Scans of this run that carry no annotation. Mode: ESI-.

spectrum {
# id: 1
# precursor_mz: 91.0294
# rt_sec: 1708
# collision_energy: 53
(91.0292 9999), (74.8287 4570),
(76.2092 3628), (51.0370 3352)
}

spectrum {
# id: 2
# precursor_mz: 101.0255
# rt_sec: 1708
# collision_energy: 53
(91.9764 9999), (51.7939 7348)
}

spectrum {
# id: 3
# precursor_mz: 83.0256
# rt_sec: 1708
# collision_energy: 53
(83.0254 9999), (80.4899 5537),
(75.3473 5458), (66.4069 5380)
}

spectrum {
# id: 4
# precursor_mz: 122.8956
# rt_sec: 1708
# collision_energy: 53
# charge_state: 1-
(69.7064 9999), (82.1480 9613),
(95.3613 8651), (64.1749 8442),
(52.5826 7655), (56.7202 7524)
}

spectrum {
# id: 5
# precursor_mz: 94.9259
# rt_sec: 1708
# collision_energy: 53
(74.3285 9999), (86.1120 9062),
(59.2830 7895), (66.6263 7651)
}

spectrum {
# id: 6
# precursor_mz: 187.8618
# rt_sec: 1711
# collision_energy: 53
(61.9883 9999), (141.8692 7660),
(159.8799 4419), (86.0972 1076),
(109.8514 1048)
}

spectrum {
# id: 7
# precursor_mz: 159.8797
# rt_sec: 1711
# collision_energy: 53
(141.8690 9999), (159.8803 3520),
(88.7425 3269), (64.5716 3152),
(153.3644 3059), (61.1812 2942),
(65.8450 2878)
}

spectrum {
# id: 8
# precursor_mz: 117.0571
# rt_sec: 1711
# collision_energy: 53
(99.9269 9999), (85.8903 3264),
(77.9850 3205)
}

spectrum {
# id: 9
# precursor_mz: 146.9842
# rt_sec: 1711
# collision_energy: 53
(61.9883 9999), (137.5633 511),
(98.8070 464), (72.4255 450),
(61.8413 390), (68.3679 378),
(52.4820 375), (59.3411 335)
}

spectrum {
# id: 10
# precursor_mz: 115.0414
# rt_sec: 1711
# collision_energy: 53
(65.6998 9999), (91.7529 9799),
(52.0674 9315), (101.4875 9237),
(55.3469 8974), (60.6150 8764),
(60.1270 8168)
}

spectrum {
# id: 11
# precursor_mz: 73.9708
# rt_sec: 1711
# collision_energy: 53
(59.9938 9999), (57.6205 8290)
}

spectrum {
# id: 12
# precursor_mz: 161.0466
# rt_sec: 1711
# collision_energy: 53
(74.9329 9999), (128.9505 9915),
(57.0431 8301)
}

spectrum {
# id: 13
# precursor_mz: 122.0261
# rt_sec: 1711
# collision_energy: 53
(61.9883 9999), (94.0307 5937),
(122.0264 4907), (96.9134 3928),
(76.0455 3610)
}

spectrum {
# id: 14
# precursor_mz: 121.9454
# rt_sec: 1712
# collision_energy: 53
(61.9882 9999), (92.7077 2345),
(71.5532 1921), (65.5590 1763)
}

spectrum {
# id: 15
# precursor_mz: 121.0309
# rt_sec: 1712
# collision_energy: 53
(121.0310 9999), (119.1502 4587),
(56.0214 3071), (65.9577 2910)
}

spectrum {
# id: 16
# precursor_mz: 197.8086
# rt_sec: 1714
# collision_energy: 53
(162.8403 9999), (197.8089 3596),
(160.8434 3371), (176.5369 846),
(176.4461 797), (116.4940 778),
(157.5041 757), (123.4903 743),
(132.2224 672), (50.5688 597)
}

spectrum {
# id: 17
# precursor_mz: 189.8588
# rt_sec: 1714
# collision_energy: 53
(143.8661 9999), (61.9883 9950),
(161.8765 6230), (189.8596 1576),
(151.0108 1208)
}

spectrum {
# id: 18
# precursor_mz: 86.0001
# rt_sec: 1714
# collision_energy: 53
(86.0001 9999), (53.2026 2289),
(53.5785 2153)
}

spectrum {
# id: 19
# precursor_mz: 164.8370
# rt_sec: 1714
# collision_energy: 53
(164.8374 9999), (138.7289 2734),
(101.0305 2551), (82.6045 2491),
(54.0986 2192), (54.5386 2104)
}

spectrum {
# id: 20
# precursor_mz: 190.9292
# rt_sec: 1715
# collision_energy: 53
(162.5370 9999), (102.9498 9594),
(143.3399 9467), (70.4474 6562),
(73.7863 6484), (57.0767 6103),
(55.4420 6025)
}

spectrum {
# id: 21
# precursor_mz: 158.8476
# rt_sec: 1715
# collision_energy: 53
(114.7512 9999), (104.4312 8988),
(136.8447 8769), (69.4882 7929)
}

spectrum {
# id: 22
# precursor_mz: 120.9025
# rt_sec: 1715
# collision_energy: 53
(58.0739 9999), (118.8069 9975),
(58.6581 8473)
}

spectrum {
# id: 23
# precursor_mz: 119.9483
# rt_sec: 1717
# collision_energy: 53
(61.9883 9999), (72.9812 798),
(63.3252 679), (77.2567 663),
(54.3260 590)
}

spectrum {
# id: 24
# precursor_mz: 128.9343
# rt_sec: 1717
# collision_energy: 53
(83.6337 9999), (106.6815 8769),
(57.3226 7602), (61.5783 7499),
(52.8396 7045), (58.3845 6957),
(78.8339 6860)
}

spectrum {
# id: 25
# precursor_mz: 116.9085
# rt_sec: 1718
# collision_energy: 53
(99.9269 9999), (73.0292 2123)
}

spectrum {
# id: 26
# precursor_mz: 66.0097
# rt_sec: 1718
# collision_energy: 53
(66.0098 9999)
}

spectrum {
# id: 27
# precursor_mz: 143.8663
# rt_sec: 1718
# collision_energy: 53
(108.0660 9999), (137.5450 9838),
(85.6818 9779), (134.5574 9745),
(76.6263 9257), (121.3832 9071),
(71.8705 8725), (103.2975 8588),
(67.5439 7572)
}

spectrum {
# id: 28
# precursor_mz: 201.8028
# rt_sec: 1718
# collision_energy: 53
(164.8374 9999), (115.9393 9423),
(75.1039 8247)
}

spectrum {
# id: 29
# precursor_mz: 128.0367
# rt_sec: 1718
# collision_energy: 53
(82.5727 9999), (53.0140 8476),
(63.8619 7612), (65.2506 6860),
(57.7660 6796), (54.8694 6635)
}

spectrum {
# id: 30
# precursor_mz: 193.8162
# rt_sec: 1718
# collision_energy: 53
(158.8474 9999), (91.9756 9604),
(75.9701 8002), (179.2218 7597),
(164.0415 7104), (97.0136 6884),
(92.0480 6679), (59.9783 6650)
}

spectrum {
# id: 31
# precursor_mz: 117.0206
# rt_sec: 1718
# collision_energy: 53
(99.9269 9999), (74.6095 2282),
(91.9735 2280), (59.5931 1999),
(84.3428 1913), (51.6514 1645)
}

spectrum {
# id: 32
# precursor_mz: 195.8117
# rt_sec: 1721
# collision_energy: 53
(160.8430 9999), (195.8125 2705),
(76.8292 1004), (156.2615 874),
(104.5486 870), (119.5162 850),
(84.4140 829), (107.2503 827),
(72.2500 800), (74.2653 726),
(56.9193 714)
}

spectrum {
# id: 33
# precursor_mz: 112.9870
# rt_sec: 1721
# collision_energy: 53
(68.9957 9999), (66.5604 3691),
(88.6481 3606), (87.9729 3444),
(52.8391 3232)
}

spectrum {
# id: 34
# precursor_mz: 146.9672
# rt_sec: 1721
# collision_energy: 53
(61.9883 9999), (89.0249 328),
(64.0847 296), (110.4661 286),
(53.5598 279), (83.7706 257)
}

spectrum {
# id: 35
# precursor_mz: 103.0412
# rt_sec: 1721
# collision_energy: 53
(103.0414 9999), (66.7529 9096),
(70.1537 8935), (70.9743 8700),
(75.6928 8378), (71.4242 8197)
}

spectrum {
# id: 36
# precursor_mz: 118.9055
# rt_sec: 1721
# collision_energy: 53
(81.5394 9999), (75.9588 9643),
(111.3225 9145), (95.7562 9071),
(78.1131 8178)
}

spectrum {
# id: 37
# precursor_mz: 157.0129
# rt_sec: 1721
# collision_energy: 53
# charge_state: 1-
(89.0252 9999), (93.1809 3581),
(56.6138 2634), (56.0661 2568)
}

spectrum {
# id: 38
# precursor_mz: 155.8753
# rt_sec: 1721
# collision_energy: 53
(57.9755 9999), (84.2957 3298),
(150.6153 3064), (67.8605 2829),
(97.8144 2776), (60.1859 2481)
}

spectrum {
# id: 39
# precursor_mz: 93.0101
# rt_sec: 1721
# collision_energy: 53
(65.0145 9999), (93.0103 8861),
(70.8422 4123), (52.8098 3681)
}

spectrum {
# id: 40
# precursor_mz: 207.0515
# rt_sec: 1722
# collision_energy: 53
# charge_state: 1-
(98.4463 9999), (194.3383 9125),
(179.1516 9027), (109.9212 8422),
(182.7363 8388), (50.2789 7939),
(113.8015 7817), (66.5345 7529),
(57.5688 7387), (51.0943 7377)
}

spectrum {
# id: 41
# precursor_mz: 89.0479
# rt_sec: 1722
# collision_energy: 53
(71.0138 9999), (87.0093 7438)
}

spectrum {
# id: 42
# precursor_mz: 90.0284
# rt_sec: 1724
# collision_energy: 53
(90.0286 9999), (77.3899 1114),
(87.0879 839), (78.0662 781),
(78.8240 759)
}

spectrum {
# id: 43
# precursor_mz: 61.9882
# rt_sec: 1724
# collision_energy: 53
(61.9883 9999)
}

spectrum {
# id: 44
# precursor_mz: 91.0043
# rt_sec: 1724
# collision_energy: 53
(56.6104 9999), (73.8290 9893),
(74.2763 9157)
}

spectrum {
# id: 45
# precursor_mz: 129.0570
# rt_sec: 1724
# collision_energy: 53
(84.9435 9999), (118.0493 5527),
(126.7273 5351), (83.9759 4736),
(83.5012 4704), (67.8223 4589),
(72.2024 4497)
}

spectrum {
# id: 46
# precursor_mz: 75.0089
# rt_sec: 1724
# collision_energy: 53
(75.0090 9999), (66.7736 2055),
(56.8402 1972)
}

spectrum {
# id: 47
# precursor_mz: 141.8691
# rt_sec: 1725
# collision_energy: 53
(62.5292 9999), (58.8178 8920),
(88.1326 8876), (65.5173 8803),
(71.3910 8568), (119.1284 8505),
(117.4737 8241), (61.3240 7655),
(58.5696 7651), (50.8076 7123)
}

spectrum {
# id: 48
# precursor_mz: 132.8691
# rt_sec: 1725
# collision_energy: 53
(132.8694 9999), (67.8124 4140),
(77.9863 3447), (96.2935 3354),
(50.1880 2805), (53.9832 2531)
}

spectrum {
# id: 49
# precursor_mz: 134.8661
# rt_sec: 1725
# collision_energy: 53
(134.8670 9999), (91.9752 2881),
(130.1668 2097), (59.0185 1946)
}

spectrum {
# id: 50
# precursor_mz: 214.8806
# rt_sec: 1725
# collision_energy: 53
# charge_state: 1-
(122.8956 9999), (149.9587 8847),
(70.0972 7680)
}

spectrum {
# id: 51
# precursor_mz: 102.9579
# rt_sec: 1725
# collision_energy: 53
(61.9881 9999), (97.5006 9936),
(94.8521 9716), (55.6815 9472),
(72.6565 9374), (67.3130 8940),
(51.1987 8349), (56.9892 7831),
(51.2443 7475), (51.2589 7055)
}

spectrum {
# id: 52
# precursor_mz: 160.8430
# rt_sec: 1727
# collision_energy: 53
(160.8435 9999), (96.9383 826),
(64.1862 801), (132.5705 731),
(69.8440 696), (85.5232 688),
(128.1641 673), (69.7990 654),
(51.5761 553)
}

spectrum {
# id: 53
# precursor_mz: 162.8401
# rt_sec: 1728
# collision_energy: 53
(162.8401 9999), (89.7667 1111),
(59.8771 1005), (56.5411 876),
(62.6303 850), (51.0283 734)
}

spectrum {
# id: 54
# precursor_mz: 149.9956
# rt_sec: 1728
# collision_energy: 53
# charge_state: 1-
(106.0058 9999), (121.7473 8451),
(81.8710 8149), (80.2433 7870),
(71.6025 7494), (52.9209 7294),
(61.5605 7236), (52.7553 6518)
}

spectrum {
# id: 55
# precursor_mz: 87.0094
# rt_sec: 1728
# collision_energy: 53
(87.0095 9999), (56.5130 5869),
(70.4745 5209), (65.0804 4614),
(63.5272 4472), (63.3687 4470),
(57.1033 4379)
}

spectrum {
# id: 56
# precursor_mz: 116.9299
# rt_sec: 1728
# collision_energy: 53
(99.9269 9999), (116.9299 7450),
(84.3059 1770), (62.2669 1616),
(75.8472 1593), (52.6246 1576),
(67.9915 1543), (60.8098 1485)
}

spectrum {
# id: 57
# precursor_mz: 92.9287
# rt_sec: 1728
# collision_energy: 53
(65.0144 9999), (92.9286 6596),
(63.9595 6000)
}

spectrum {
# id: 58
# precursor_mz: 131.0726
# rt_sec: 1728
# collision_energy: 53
(85.0666 9999), (54.5049 7372)
}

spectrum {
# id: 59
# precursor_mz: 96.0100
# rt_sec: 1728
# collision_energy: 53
(58.4034 9999), (66.5909 9843),
(73.8795 8319), (78.8210 8315),
(58.2415 7807), (51.0449 7787),
(58.7162 7675), (55.5342 7167)
}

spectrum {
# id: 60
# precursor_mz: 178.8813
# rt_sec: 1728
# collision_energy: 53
(57.9755 9999), (79.2150 7680),
(114.7131 7548), (85.0452 6752),
(86.0529 6542), (55.4942 6528)
}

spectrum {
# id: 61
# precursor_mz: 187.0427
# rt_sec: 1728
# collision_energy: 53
(115.0221 9999), (61.9883 9101),
(66.0101 5820), (91.9768 5410)
}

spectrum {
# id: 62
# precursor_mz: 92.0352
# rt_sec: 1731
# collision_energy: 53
(92.0351 9999), (85.3581 3942),
(78.2272 3325), (87.9046 3249)
}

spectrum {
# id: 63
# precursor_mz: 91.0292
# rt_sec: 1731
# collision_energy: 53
(91.0294 9999), (78.4172 6913),
(67.1609 6323), (66.7399 5878),
(81.5532 5429), (85.4518 5302),
(62.9346 5205)
}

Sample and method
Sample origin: Rattus norvegicus
Instrument: Thermo Q Exactive Orbitrap
Preparation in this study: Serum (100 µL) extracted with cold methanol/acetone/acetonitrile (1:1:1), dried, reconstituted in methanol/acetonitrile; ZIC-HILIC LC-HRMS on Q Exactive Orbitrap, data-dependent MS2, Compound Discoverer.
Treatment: fluoxetine
Health: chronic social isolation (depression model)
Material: serum
Time: 3 weeks treatment
Dose: 15 mg/kg/day
Title: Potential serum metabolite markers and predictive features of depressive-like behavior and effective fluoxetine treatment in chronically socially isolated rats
